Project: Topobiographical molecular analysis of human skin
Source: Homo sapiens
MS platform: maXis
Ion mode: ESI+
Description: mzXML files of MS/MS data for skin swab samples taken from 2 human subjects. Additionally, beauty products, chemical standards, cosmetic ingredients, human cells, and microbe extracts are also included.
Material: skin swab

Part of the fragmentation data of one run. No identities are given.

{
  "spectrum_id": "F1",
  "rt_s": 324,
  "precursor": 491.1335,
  "x": [105.033, 106.035, 149.059, 150.061, 160.990, 161.131, 178.999, 197.010, 201.125, 215.022, 227.155, 243.122, 249.042, 253.032, 255.054, 267.052, 268.064, 273.072, 285.060, 327.049, 334.094, 335.094, 335.663, 336.099, 337.109, 345.059, 353.071, 371.076, 389.084, 474.095, 475.102, 476.106, 477.119, 489.313],
  "intensity": [18, 4, 29, 4, 4, 2, 4, 7, 2, 3, 2, 2, 4, 2, 2, 4, 3, 2, 6, 2, 100, 15, 2, 4, 2, 4, 2, 17, 5, 2, 23, 6, 3, 3]
}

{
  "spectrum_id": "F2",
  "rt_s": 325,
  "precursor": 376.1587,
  "x": [105.032, 106.034, 149.058, 150.062],
  "intensity": [17, 3, 100, 12]
}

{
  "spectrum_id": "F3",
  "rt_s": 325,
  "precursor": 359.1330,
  "x": [105.032, 106.036, 107.039, 108.086, 128.105, 135.079, 149.058, 150.060, 151.050, 163.073, 164.078, 179.084, 179.106, 198.030, 203.062, 210.122, 211.106, 235.159, 249.123, 293.011, 319.169, 327.247, 356.277],
  "intensity": [56, 5, 2, 2, 2, 2, 49, 9, 2, 100, 8, 2, 2, 2, 2, 2, 2, 2, 2, 2, 3, 3, 2]
}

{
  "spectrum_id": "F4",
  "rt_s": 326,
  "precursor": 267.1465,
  "x": [101.057, 105.031, 106.039, 117.000, 123.116, 135.113, 143.104, 145.099, 149.057, 150.063, 153.127, 161.058, 173.090, 173.114, 182.869, 207.127, 209.193, 210.116, 215.053, 227.887, 247.160, 249.148, 265.177],
  "intensity": [5, 34, 4, 6, 4, 4, 4, 4, 100, 12, 5, 4, 8, 5, 4, 5, 4, 4, 4, 5, 3, 5, 7]
}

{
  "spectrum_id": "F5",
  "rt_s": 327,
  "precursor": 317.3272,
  "x": [104.873, 105.032, 105.069, 106.033, 107.083, 109.101, 111.114, 113.055, 125.138, 128.982, 129.092, 134.986, 137.092, 147.114, 149.058, 150.063, 151.063, 152.113, 155.138, 163.073, 171.104, 175.153, 177.090, 179.140, 238.156, 245.226, 253.253, 263.236, 265.951, 269.098, 274.128, 281.244, 282.240, 284.126, 299.256, 317.330],
  "intensity": [2, 31, 3, 7, 3, 2, 4, 2, 3, 3, 2, 2, 2, 3, 100, 30, 4, 3, 4, 3, 3, 2, 10, 3, 2, 6, 5, 12, 2, 3, 3, 5, 3, 2, 5, 4]
}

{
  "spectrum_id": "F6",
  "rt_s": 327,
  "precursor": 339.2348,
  "x": [105.031, 163.073, 337.103],
  "intensity": [4, 4, 100]
}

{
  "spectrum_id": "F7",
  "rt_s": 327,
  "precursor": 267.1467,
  "x": [93.067, 105.032, 107.082, 115.950, 147.111, 148.968, 149.058, 150.061, 160.985, 161.093, 173.070, 192.088, 201.159, 209.046, 209.121, 213.107, 231.128, 247.122, 248.129, 248.173, 265.138, 265.171, 265.217],
  "intensity": [6, 49, 7, 7, 7, 7, 100, 13, 7, 7, 7, 6, 8, 7, 8, 7, 7, 13, 8, 6, 8, 17, 7]
}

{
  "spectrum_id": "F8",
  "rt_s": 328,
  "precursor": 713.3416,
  "x": [99.042, 109.107, 111.041, 123.081, 133.085, 137.108, 142.088, 155.104, 166.123, 201.107, 202.111, 203.118, 215.800, 221.154, 231.122, 241.815, 243.094, 258.277, 262.200, 273.171, 274.173, 301.181, 315.228, 337.098, 346.705, 365.128, 441.203, 495.267, 496.253, 503.368, 536.636, 602.327, 641.309, 643.303, 674.372, 711.403],
  "intensity": [24, 25, 100, 33, 27, 50, 24, 25, 26, 48, 29, 24, 24, 26, 25, 25, 24, 26, 26, 31, 53, 25, 29, 36, 27, 34, 75, 36, 43, 26, 25, 26, 26, 29, 28, 27]
}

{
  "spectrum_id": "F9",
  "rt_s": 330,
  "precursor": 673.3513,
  "x": [101.058, 102.066, 111.042, 112.045, 119.083, 121.058, 129.053, 131.055, 133.080, 137.092, 155.105, 163.072, 177.110, 183.101, 189.088, 201.110, 202.116, 221.131, 229.118, 255.156, 273.168, 274.168, 293.140, 307.207, 338.213, 341.707, 343.153, 365.171, 376.135, 401.212, 437.247, 455.273, 515.709, 601.319, 602.323, 641.433],
  "intensity": [35, 7, 86, 12, 7, 8, 12, 7, 9, 13, 8, 7, 12, 14, 7, 46, 15, 7, 7, 8, 100, 17, 7, 6, 7, 6, 11, 12, 8, 19, 6, 11, 6, 37, 16, 7]
}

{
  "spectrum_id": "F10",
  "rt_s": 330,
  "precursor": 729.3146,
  "x": [102.068, 105.072, 115.055, 117.071, 143.109, 148.122, 159.097, 168.097, 171.119, 177.115, 183.087, 184.081, 190.118, 208.133, 212.127, 215.047, 223.143, 231.094, 241.073, 245.050, 258.949, 275.087, 279.171, 309.032, 329.885, 337.099, 397.098, 416.233, 439.167, 450.213, 485.311, 567.156, 591.856, 651.406, 727.312, 727.388],
  "intensity": [56, 51, 58, 60, 70, 63, 58, 58, 51, 100, 51, 60, 51, 60, 53, 49, 58, 60, 95, 53, 49, 60, 51, 49, 72, 98, 58, 60, 60, 53, 95, 58, 53, 53, 72, 60]
}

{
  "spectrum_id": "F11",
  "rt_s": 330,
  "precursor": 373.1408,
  "x": [101.056, 105.030, 109.062, 111.044, 116.055, 127.112, 129.054, 147.080, 149.060, 156.995, 173.989, 178.996, 183.097, 189.114, 194.044, 201.107, 206.064, 220.000, 227.124, 232.208, 240.025, 259.022, 271.040, 273.036, 273.168, 274.162, 275.044, 282.045, 290.046, 291.254, 337.125, 345.092, 355.271, 359.688, 370.706, 371.239],
  "intensity": [11, 19, 8, 13, 9, 13, 9, 9, 18, 11, 9, 8, 9, 10, 10, 13, 10, 8, 13, 8, 9, 8, 10, 13, 10, 13, 9, 10, 9, 10, 9, 12, 10, 9, 9, 100]
}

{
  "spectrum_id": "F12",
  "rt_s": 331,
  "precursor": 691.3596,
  "x": [101.056, 102.061, 109.060, 111.042, 124.079, 129.055, 133.086, 149.131, 155.098, 168.102, 197.008, 201.072, 201.108, 202.114, 213.134, 234.142, 253.152, 265.159, 266.178, 273.168, 274.172, 361.897, 372.101, 381.111, 401.216, 402.219, 427.117, 473.272, 474.273, 475.280, 601.322, 602.320, 629.475, 639.421, 673.376, 674.380],
  "intensity": [14, 7, 7, 31, 12, 23, 8, 7, 7, 7, 7, 7, 40, 9, 8, 7, 8, 9, 7, 100, 16, 8, 7, 7, 72, 20, 8, 65, 13, 8, 65, 28, 7, 7, 97, 29]
}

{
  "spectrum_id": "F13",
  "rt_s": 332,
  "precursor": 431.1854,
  "x": [100.115, 112.083, 115.051, 119.049, 119.084, 123.043, 123.112, 131.081, 185.077, 186.106, 191.102, 197.008, 212.133, 252.087, 277.002, 278.221, 289.127, 293.134, 302.130, 303.223, 303.261, 307.015, 320.243, 365.139, 377.269, 377.296, 378.309, 382.092, 383.068, 387.079, 415.167, 429.314],
  "intensity": [67, 61, 58, 67, 70, 64, 64, 64, 79, 97, 64, 85, 73, 64, 85, 61, 64, 100, 79, 67, 61, 58, 61, 61, 64, 67, 64, 73, 64, 61, 61, 58]
}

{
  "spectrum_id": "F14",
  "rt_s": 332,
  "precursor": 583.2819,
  "x": [91.049, 109.099, 117.068, 133.085, 155.096, 156.106, 178.109, 185.010, 209.106, 221.080, 227.129, 252.100, 252.934, 261.106, 262.113, 293.181, 309.207, 337.099, 338.111, 366.150, 369.232, 370.228, 387.224, 399.224, 402.205, 411.235, 425.701, 446.256, 453.717, 462.149, 470.189, 564.361, 565.335, 569.507, 576.245, 581.366],
  "intensity": [57, 50, 50, 50, 70, 65, 57, 53, 55, 50, 100, 55, 53, 95, 53, 68, 50, 90, 88, 55, 50, 48, 48, 50, 50, 55, 48, 48, 60, 53, 57, 53, 50, 57, 53, 80]
}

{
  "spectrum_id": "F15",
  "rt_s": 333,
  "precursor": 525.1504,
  "x": [91.055, 105.069, 124.080, 128.062, 131.092, 133.083, 143.093, 152.066, 163.075, 165.084, 181.077, 199.131, 211.129, 212.985, 213.110, 218.963, 225.125, 245.135, 291.129, 291.197, 294.104, 296.109, 328.201, 352.280, 375.083, 378.719, 384.213, 385.268, 401.265, 453.272, 460.765, 473.320, 491.335, 502.320, 505.336, 508.366],
  "intensity": [44, 56, 44, 50, 42, 40, 46, 56, 46, 46, 42, 42, 48, 40, 44, 50, 48, 42, 40, 42, 40, 56, 42, 46, 52, 56, 52, 100, 46, 54, 54, 46, 52, 52, 48, 44]
}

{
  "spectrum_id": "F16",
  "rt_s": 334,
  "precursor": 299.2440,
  "x": [95.084, 101.093, 109.096, 111.116, 123.115, 125.131, 127.105, 133.101, 137.093, 137.131, 138.137, 140.151, 141.125, 142.130, 149.128, 151.109, 155.140, 163.073, 164.148, 177.089, 178.094, 189.160, 209.124, 221.228, 235.237, 237.223, 245.222, 246.228, 253.250, 257.247, 258.252, 258.274, 263.234, 281.246, 282.246, 297.294],
  "intensity": [25, 19, 17, 21, 32, 11, 14, 19, 15, 16, 11, 15, 26, 11, 12, 23, 47, 16, 12, 100, 25, 14, 12, 21, 18, 13, 38, 22, 53, 69, 14, 12, 26, 16, 19, 19]
}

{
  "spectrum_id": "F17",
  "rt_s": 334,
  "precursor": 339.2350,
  "x": [105.033, 143.037, 160.012, 163.072, 263.236, 279.191, 305.113, 311.249, 337.101, 337.205, 337.232, 337.265],
  "intensity": [5, 2, 2, 5, 3, 3, 4, 2, 100, 2, 7, 3]
}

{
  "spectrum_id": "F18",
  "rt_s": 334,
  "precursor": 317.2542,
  "x": [97.102, 105.032, 106.036, 109.098, 111.119, 123.081, 125.131, 139.145, 141.124, 149.058, 150.060, 151.060, 155.102, 155.137, 163.146, 166.132, 177.090, 179.144, 179.181, 183.097, 199.132, 219.134, 221.226, 224.097, 235.237, 245.223, 253.243, 263.237, 280.974, 282.253, 283.121, 283.908, 295.702, 297.292, 298.324, 315.316],
  "intensity": [5, 28, 9, 5, 4, 4, 4, 5, 6, 100, 19, 4, 4, 7, 12, 5, 14, 4, 4, 4, 4, 5, 4, 5, 6, 12, 5, 10, 5, 5, 5, 5, 4, 5, 6, 5]
}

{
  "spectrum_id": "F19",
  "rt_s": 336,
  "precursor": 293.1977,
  "x": [97.062, 101.061, 105.036, 107.045, 121.099, 124.120, 129.049, 147.062, 147.113, 148.122, 149.093, 149.128, 151.110, 152.112, 156.101, 159.116, 163.108, 177.126, 179.100, 179.143, 187.141, 189.129, 201.111, 213.043, 223.132, 234.102, 237.225, 247.165, 247.200, 255.149, 266.996, 273.207, 274.052, 275.200, 277.215, 291.189],
  "intensity": [15, 13, 13, 19, 12, 13, 23, 14, 15, 14, 22, 12, 100, 22, 12, 12, 18, 18, 13, 26, 13, 12, 41, 12, 15, 14, 14, 19, 33, 13, 19, 12, 13, 52, 14, 22]
}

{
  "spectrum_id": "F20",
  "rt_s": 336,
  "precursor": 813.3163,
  "x": [92.057, 93.069, 95.082, 129.068, 130.102, 141.063, 150.057, 155.084, 159.115, 181.101, 195.111, 210.134, 211.132, 223.158, 245.132, 251.178, 252.182, 265.205, 279.051, 293.188, 321.104, 340.202, 396.247, 441.256, 475.034, 485.040, 489.314, 510.310, 576.303, 597.324, 609.671, 633.302, 667.398, 694.440, 722.325, 763.330],
  "intensity": [31, 31, 30, 33, 33, 30, 30, 30, 30, 40, 59, 31, 31, 30, 43, 100, 44, 33, 31, 30, 33, 36, 36, 31, 30, 33, 31, 33, 36, 30, 30, 31, 33, 33, 34, 33]
}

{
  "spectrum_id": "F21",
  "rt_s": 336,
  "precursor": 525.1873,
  "x": [100.084, 107.086, 109.078, 111.043, 151.109, 169.104, 177.118, 209.057, 212.168, 225.030, 229.146, 233.081, 245.938, 261.108, 307.957, 317.240, 332.109, 372.673, 377.192, 389.269, 393.730, 417.248, 433.294, 437.335, 455.374, 456.372, 468.742, 471.315, 473.377, 485.049, 489.291, 491.313, 491.379, 500.513, 522.213, 523.305],
  "intensity": [55, 55, 58, 53, 53, 71, 63, 55, 53, 63, 53, 50, 53, 42, 55, 55, 61, 58, 53, 53, 66, 55, 53, 58, 61, 58, 79, 50, 61, 53, 39, 100, 53, 58, 50, 42]
}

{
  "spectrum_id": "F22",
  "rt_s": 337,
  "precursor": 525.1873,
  "x": [121.102, 123.112, 127.074, 133.089, 141.125, 143.104, 149.094, 149.136, 164.115, 167.989, 176.151, 197.128, 199.165, 211.060, 247.081, 271.147, 278.218, 285.266, 297.130, 317.212, 340.227, 353.254, 366.140, 367.219, 370.182, 377.190, 381.195, 385.268, 386.276, 399.256, 409.157, 426.460, 446.206, 449.298, 522.304, 523.323],
  "intensity": [38, 45, 43, 38, 40, 36, 43, 40, 40, 43, 41, 40, 100, 38, 41, 36, 38, 36, 52, 41, 36, 41, 40, 47, 43, 47, 40, 50, 41, 41, 38, 48, 40, 57, 66, 52]
}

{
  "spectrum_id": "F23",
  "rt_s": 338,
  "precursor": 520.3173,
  "x": [98.982, 104.106, 105.032, 111.043, 117.089, 124.999, 163.072, 164.078, 172.064, 177.085, 184.071, 201.120, 207.099, 207.806, 208.058, 221.115, 221.160, 223.116, 234.130, 238.107, 265.106, 266.109, 273.066, 307.158, 308.100, 323.149, 333.175, 362.117, 369.124, 450.213, 454.246, 498.491, 499.170, 502.324, 503.328, 508.009],
  "intensity": [9, 52, 42, 10, 20, 45, 84, 19, 9, 13, 100, 10, 11, 11, 10, 9, 11, 9, 11, 9, 11, 10, 11, 10, 10, 16, 13, 9, 13, 10, 10, 17, 9, 31, 31, 11]
}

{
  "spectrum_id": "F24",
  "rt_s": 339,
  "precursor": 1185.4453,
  "x": [130.066, 189.127, 193.098, 199.106, 205.088, 220.109, 229.101, 231.116, 237.059, 283.140, 303.175, 315.154, 335.156, 357.110, 360.190, 363.207, 419.252, 503.265, 537.788, 563.289, 610.324, 645.306, 705.336, 765.344, 766.335, 825.364, 826.352, 885.383, 945.395, 946.430, 1005.422, 1006.427, 1015.351, 1065.458, 1126.484, 1180.525],
  "intensity": [43, 46, 44, 76, 46, 43, 44, 44, 46, 44, 46, 43, 72, 43, 56, 43, 44, 56, 57, 59, 44, 46, 74, 76, 50, 54, 70, 50, 80, 57, 96, 50, 56, 100, 76, 67]
}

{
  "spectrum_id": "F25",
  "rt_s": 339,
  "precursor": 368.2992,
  "x": [105.034, 106.084, 119.023, 129.052, 130.090, 135.116, 147.115, 150.140, 151.143, 155.032, 179.148, 207.064, 227.060, 227.170, 231.170, 243.091, 249.185, 256.112, 261.145, 262.148, 267.170, 273.253, 277.208, 278.139, 282.282, 307.260, 308.264, 320.293, 326.201, 327.992, 343.164, 350.297, 351.258, 365.132, 366.137, 366.797],
  "intensity": [5, 12, 4, 4, 5, 4, 5, 5, 4, 4, 6, 4, 5, 4, 4, 4, 5, 5, 4, 5, 5, 4, 11, 6, 4, 31, 9, 4, 5, 5, 4, 5, 4, 8, 100, 4]
}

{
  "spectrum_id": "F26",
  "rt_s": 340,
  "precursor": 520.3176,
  "x": [104.105, 105.032, 117.002, 117.092, 123.083, 124.998, 131.088, 133.101, 142.047, 149.058, 149.097, 163.072, 164.079, 165.087, 172.111, 181.021, 184.069, 192.096, 201.106, 215.164, 221.119, 223.083, 244.158, 265.104, 311.203, 317.084, 387.151, 412.251, 412.336, 502.321, 507.496, 511.002, 516.283, 517.307, 517.811, 518.312],
  "intensity": [16, 91, 19, 16, 17, 39, 16, 22, 19, 17, 17, 100, 17, 16, 16, 16, 53, 15, 17, 18, 31, 16, 21, 21, 21, 15, 19, 16, 16, 39, 17, 16, 18, 23, 21, 21]
}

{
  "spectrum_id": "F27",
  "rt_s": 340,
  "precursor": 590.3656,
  "x": [95.076, 105.031, 149.057, 183.208, 195.028, 209.020, 209.118, 216.040, 219.204, 243.153, 246.138, 257.151, 261.102, 277.102, 279.197, 295.149, 317.219, 321.104, 321.222, 329.210, 337.100, 341.104, 351.115, 371.671, 390.321, 400.711, 410.325, 411.317, 427.779, 436.665, 466.897, 547.654, 553.307, 557.698, 572.370, 573.375],
  "intensity": [19, 39, 29, 26, 18, 18, 20, 18, 18, 18, 24, 18, 25, 21, 25, 24, 25, 19, 18, 18, 40, 21, 49, 25, 21, 20, 100, 32, 23, 22, 19, 22, 18, 19, 28, 18]
}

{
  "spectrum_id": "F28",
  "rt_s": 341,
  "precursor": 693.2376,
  "x": [106.035, 124.079, 133.101, 145.068, 146.087, 149.056, 163.080, 177.107, 199.120, 210.111, 243.147, 251.129, 265.199, 286.150, 298.162, 309.162, 337.104, 349.185, 351.118, 352.118, 353.125, 365.136, 366.137, 369.169, 377.227, 381.207, 404.221, 521.246, 532.445, 565.203, 588.822, 613.866, 632.312, 659.428, 677.344, 689.503],
  "intensity": [9, 11, 9, 8, 10, 8, 10, 21, 10, 9, 10, 8, 9, 10, 12, 10, 24, 8, 100, 21, 12, 76, 33, 9, 14, 10, 8, 9, 8, 9, 10, 9, 9, 10, 11, 9]
}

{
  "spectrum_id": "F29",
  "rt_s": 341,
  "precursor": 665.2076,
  "x": [105.032, 118.090, 124.075, 127.110, 136.032, 177.092, 177.113, 190.044, 190.120, 221.139, 275.077, 299.998, 313.093, 320.229, 332.222, 337.106, 338.109, 349.240, 350.078, 351.117, 352.121, 353.120, 353.178, 354.076, 363.128, 365.130, 366.134, 391.166, 417.231, 475.264, 478.112, 494.181, 495.203, 528.255, 623.593, 627.397],
  "intensity": [7, 8, 9, 6, 6, 7, 9, 7, 7, 8, 7, 10, 8, 7, 7, 42, 9, 7, 9, 100, 46, 10, 8, 7, 8, 43, 13, 9, 7, 7, 8, 7, 8, 8, 8, 7]
}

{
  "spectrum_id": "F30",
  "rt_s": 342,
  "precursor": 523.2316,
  "x": [101.059, 102.064, 105.032, 106.035, 111.041, 123.042, 129.057, 177.089, 178.093, 195.102, 201.110, 202.114, 255.159, 273.168, 291.133, 329.156, 377.194, 378.195, 379.196, 395.201, 401.215, 402.221, 505.241, 506.242, 507.489],
  "intensity": [5, 3, 28, 4, 8, 10, 4, 100, 16, 3, 70, 8, 3, 2, 3, 3, 79, 17, 3, 4, 16, 5, 10, 4, 2]
}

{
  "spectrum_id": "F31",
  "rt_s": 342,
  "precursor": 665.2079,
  "x": [112.089, 117.066, 117.089, 142.114, 146.092, 159.126, 163.075, 177.106, 199.126, 208.136, 237.136, 244.158, 261.119, 272.225, 278.852, 279.178, 298.169, 300.191, 309.179, 328.770, 337.101, 337.170, 338.108, 350.975, 351.120, 351.169, 352.124, 365.135, 366.139, 414.317, 441.252, 563.186, 578.300, 645.079, 659.638, 662.424],
  "intensity": [5, 6, 6, 5, 7, 6, 5, 7, 5, 6, 5, 6, 5, 8, 5, 5, 5, 5, 5, 5, 99, 5, 33, 6, 100, 11, 22, 18, 5, 5, 6, 5, 5, 5, 5, 6]
}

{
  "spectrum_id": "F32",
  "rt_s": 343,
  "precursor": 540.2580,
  "x": [101.058, 105.032, 111.042, 123.041, 129.054, 177.089, 178.092, 201.110, 202.112, 272.221, 273.223, 329.155, 377.193, 378.198, 379.196, 395.202, 396.207, 401.215, 402.216, 505.241, 506.243, 523.253, 524.254],
  "intensity": [5, 26, 10, 5, 3, 100, 11, 62, 6, 23, 2, 3, 68, 12, 3, 7, 2, 15, 6, 12, 4, 10, 3]
}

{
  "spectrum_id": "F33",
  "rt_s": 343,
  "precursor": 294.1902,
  "x": [99.080, 125.105, 127.108, 128.078, 135.113, 147.113, 153.032, 171.139, 179.146, 193.151, 205.061, 215.018, 216.174, 219.207, 229.953, 240.972, 247.197, 253.216, 255.016, 256.211, 276.189, 277.216, 279.231, 292.185],
  "intensity": [70, 83, 67, 87, 63, 73, 87, 70, 80, 63, 90, 77, 80, 63, 70, 67, 77, 77, 77, 70, 100, 77, 63, 67]
}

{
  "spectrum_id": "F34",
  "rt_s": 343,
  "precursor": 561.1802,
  "x": [109.097, 133.106, 141.023, 144.088, 160.990, 163.075, 163.113, 176.114, 177.087, 178.999, 195.134, 197.007, 199.067, 201.108, 203.059, 222.063, 237.041, 243.209, 261.917, 272.222, 275.082, 291.188, 294.203, 316.182, 349.190, 361.100, 366.135, 379.109, 399.177, 401.211, 507.505, 517.124, 523.232, 523.316, 543.266, 559.282],
  "intensity": [17, 21, 21, 20, 18, 17, 18, 25, 33, 17, 20, 19, 17, 37, 18, 17, 17, 17, 18, 19, 39, 36, 100, 20, 18, 19, 17, 51, 18, 21, 22, 18, 17, 18, 18, 17]
}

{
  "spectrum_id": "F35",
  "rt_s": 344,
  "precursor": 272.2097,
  "x": [90.053, 91.060, 95.084, 97.100, 99.113, 105.063, 109.098, 110.104, 113.131, 121.106, 123.090, 123.114, 149.070, 165.160, 166.162, 170.101, 173.145, 183.170, 184.176, 197.122, 201.096, 227.029, 227.218, 229.209, 230.219, 231.028, 236.206, 254.205, 255.213, 257.186, 259.099],
  "intensity": [40, 4, 25, 9, 5, 5, 20, 11, 7, 7, 7, 20, 8, 5, 5, 5, 6, 100, 16, 5, 6, 5, 5, 6, 5, 5, 5, 26, 5, 6, 5]
}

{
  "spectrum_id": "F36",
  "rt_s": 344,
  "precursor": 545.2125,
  "x": [90.054, 101.063, 105.032, 109.097, 133.083, 142.071, 159.101, 165.090, 177.088, 201.108, 203.118, 272.140, 272.220, 273.223, 275.225, 323.196, 337.100, 338.106, 353.258, 369.211, 377.217, 396.168, 403.225, 427.261, 442.986, 472.356, 481.487, 491.485, 498.305, 498.492, 498.988, 507.279, 507.995, 512.320, 542.313, 543.291],
  "intensity": [7, 5, 12, 5, 5, 5, 4, 5, 5, 6, 5, 6, 100, 26, 6, 5, 10, 5, 4, 5, 5, 6, 7, 5, 4, 5, 5, 5, 5, 5, 4, 5, 5, 5, 6, 6]
}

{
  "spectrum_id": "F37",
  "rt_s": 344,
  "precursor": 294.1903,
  "x": [97.994, 107.082, 111.043, 112.034, 123.079, 139.110, 143.101, 153.034, 153.089, 154.039, 162.892, 163.116, 163.154, 173.130, 181.121, 195.101, 197.010, 202.102, 219.214, 223.128, 226.122, 235.122, 247.056, 249.211, 256.068, 266.220, 267.035, 275.205, 276.192, 277.178, 277.214, 278.217, 279.221, 283.173],
  "intensity": [51, 62, 62, 100, 70, 54, 59, 76, 62, 54, 59, 65, 65, 54, 43, 70, 59, 68, 68, 54, 51, 57, 73, 59, 51, 70, 57, 70, 51, 62, 41, 46, 59, 76]
}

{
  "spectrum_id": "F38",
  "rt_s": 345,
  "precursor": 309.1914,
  "x": [107.049, 121.064, 123.042, 123.081, 124.047, 125.091, 129.050, 133.101, 135.083, 153.026, 155.109, 157.086, 171.121, 183.162, 192.861, 193.120, 194.122, 195.129, 197.002, 239.173, 239.915, 239.967, 243.112, 247.200, 249.143, 251.119, 251.170, 264.206, 266.278, 288.099, 291.044, 291.191, 291.220, 301.177, 307.187, 307.228],
  "intensity": [6, 11, 20, 7, 6, 6, 7, 9, 6, 12, 8, 8, 7, 6, 7, 100, 7, 6, 6, 8, 7, 8, 7, 6, 6, 8, 7, 7, 6, 7, 7, 10, 8, 8, 7, 6]
}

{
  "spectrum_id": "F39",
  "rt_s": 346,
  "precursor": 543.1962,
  "x": [93.065, 102.064, 123.083, 131.086, 160.992, 163.139, 177.090, 178.093, 183.111, 201.112, 212.910, 230.143, 263.163, 281.218, 331.255, 337.100, 377.188, 377.915, 386.293, 425.180, 442.480, 480.480, 498.490, 498.545, 498.713, 498.991, 499.486, 500.509, 500.992, 505.552, 507.495, 509.498, 509.998, 519.510, 524.296, 525.370],
  "intensity": [34, 30, 32, 34, 41, 31, 34, 54, 30, 32, 32, 31, 35, 34, 32, 85, 49, 34, 32, 31, 34, 32, 57, 39, 30, 34, 31, 39, 39, 31, 100, 41, 47, 30, 30, 38]
}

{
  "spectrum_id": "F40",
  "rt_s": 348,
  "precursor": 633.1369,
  "x": [105.031, 163.073, 305.165, 307.091, 308.095, 309.099, 337.109, 349.058, 350.061, 365.135, 367.072],
  "intensity": [3, 3, 3, 100, 18, 4, 3, 36, 9, 3, 3]
}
